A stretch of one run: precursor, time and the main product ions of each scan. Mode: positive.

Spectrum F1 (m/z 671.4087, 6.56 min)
671.4091|100
668.4016|4
605.8658|4
308.2684|4
307.2613|8

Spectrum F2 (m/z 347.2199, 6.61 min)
347.2184|100

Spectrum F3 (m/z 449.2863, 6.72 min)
449.2884|100
337.1594|3
128.9535|3

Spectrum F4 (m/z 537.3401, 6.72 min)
537.3387|100
534.3329|1
534.1276|2
343.2241|1
216.9198|1
200.9521|1

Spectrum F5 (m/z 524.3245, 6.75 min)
524.3242|100
227.2082|4
194.9363|5
184.0734|10

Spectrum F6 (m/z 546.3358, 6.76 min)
546.3371|100
371.1693|14

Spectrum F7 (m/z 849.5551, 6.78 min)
849.5529|100
847.5384|1

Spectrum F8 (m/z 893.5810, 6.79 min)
893.5819|100
891.5650|3
761.5005|1
358.8650|1
226.9521|2
158.9631|1

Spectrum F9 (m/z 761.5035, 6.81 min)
761.5042|100
759.4876|3
758.4794|2
226.9498|4
218.9173|2
216.9210|3
158.9616|2
140.0708|2

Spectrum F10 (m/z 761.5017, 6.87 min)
761.4997|100
759.4876|3
758.4685|3
352.8940|3
226.9506|3
200.9508|3

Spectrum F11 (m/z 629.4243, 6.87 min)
629.4230|100
627.4019|2
563.3384|1
307.2626|1
288.9205|1
227.2021|2
133.0846|1

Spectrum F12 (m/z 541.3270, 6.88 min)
541.3275|100
539.3532|1
538.3422|1
228.2030|2
227.2001|13
200.9510|1
89.0603|1

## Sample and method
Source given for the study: Marine Sediment
Instrument: impact
Run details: material: marine reef sediment; method: C18 RP-UHPLC, positive mode, Bruker maXis Impact; extract: 50% methanol
Study: SEED Sediment Samples Dec 2018
